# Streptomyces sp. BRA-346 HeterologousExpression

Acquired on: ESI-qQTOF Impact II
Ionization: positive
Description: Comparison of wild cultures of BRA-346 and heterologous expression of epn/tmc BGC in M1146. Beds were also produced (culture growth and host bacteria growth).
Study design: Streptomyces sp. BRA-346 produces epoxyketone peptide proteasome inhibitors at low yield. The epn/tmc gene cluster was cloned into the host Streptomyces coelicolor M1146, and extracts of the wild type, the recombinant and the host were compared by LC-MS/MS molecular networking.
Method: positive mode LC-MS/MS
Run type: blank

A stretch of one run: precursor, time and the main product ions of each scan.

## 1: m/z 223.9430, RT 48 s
 Peak m/z      Int.
===================
   62.018         9
   78.013        11
   90.947         7
  114.986         4
  123.991        81
  124.989        12
  132.998         4
  134.920        13
  144.987       100
  145.973         4
  145.988        18
  152.931        17
  153.993        30
  154.930         7
  154.993        53
  155.991        27
  168.964         9
  170.941         4
  213.962         8

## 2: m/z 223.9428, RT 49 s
 Peak m/z      Int.
===================
   61.012         5
   62.019         7
   62.990         6
   78.013        10
   79.022         8
   90.947         5
   91.052         5
  105.018         4
  108.961         5
  114.985         9
  115.981         5
  116.912         6
  123.991        56
  124.990         9
  125.981         4
  133.998         6
  134.920         8
  134.995         5
  144.988       100
  145.986        18
  146.984         4
  152.931         7
  153.961         4
  153.993        22
  154.992        44
  155.991        19
  168.965         9
  198.941         4
  213.962         6

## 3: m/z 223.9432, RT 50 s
 Peak m/z      Int.
===================
   62.018        10
   62.990         6
   78.013         6
   79.022        12
   90.949         5
  105.980         5
  108.958         4
  115.983         7
  123.991        69
  124.991        11
  133.996        11
  134.920         7
  143.118         4
  143.989         7
  144.987       100
  145.985         9
  152.930        15
  153.993        20
  154.993        59
  155.991        20
  156.995         5
  168.962        13
  185.949         5
  213.961         6

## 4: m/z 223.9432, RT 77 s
 Peak m/z      Int.
===================
   62.020         8
   78.013         7
   79.021         7
   90.948         5
  108.959         6
  123.991        76
  124.989        19
  133.996         8
  134.919        11
  140.008         6
  144.988       100
  145.986        20
  152.932         9
  153.991        17
  154.993        47
  155.990        18
  156.994         5
  157.991         6
  168.962         5

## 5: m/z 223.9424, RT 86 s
 Peak m/z      Int.
===================
   46.996         6
   62.019         9
   62.989         5
   78.014         9
   79.022        11
   90.946         6
  108.958         5
  114.986        10
  117.973         6
  122.995         5
  123.992        66
  124.991        11
  133.997         8
  134.923         9
  137.931         6
  144.987       100
  145.987        20
  146.984         7
  152.931         9
  153.960        12
  153.994        21
  154.992        67
  155.991        26
  185.964         5
  215.962         5

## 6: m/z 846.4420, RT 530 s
 Peak m/z      Int.
===================
  119.085        99
  120.088         6
  129.054         3
  135.080        31
  147.064         3
  281.136        12
  415.210       100
  416.213        18
  432.236        53
  433.239        10
  437.191         4

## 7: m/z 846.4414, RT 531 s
 Peak m/z      Int.
===================
  119.085        98
  120.088         7
  129.054         3
  135.080        33
  147.065         3
  281.137        13
  415.210       100
  416.214        19
  432.237        54
  433.240        10
  437.194         4

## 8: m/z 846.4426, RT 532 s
 Peak m/z      Int.
===================
  119.085        99
  120.088         5
  129.054         3
  135.080        28
  147.065         3
  281.137         9
  415.210       100
  416.214        17
  417.217         2
  432.236        53
  433.240        10
  437.194         3

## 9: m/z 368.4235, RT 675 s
 Peak m/z      Int.
===================
   60.080         5
  368.424       100

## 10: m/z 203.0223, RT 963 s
 Peak m/z      Int.
===================
   56.965        17
   84.959       100
   88.991         5
  102.970        28
  107.000         8
  120.980        46
  122.973         4
  125.012        11
  138.991        52
  143.997         4
  146.961         6
  162.006         7
  162.972         3
  167.970         3
  179.024         7
  180.984        16
  183.970         3
  198.993        23
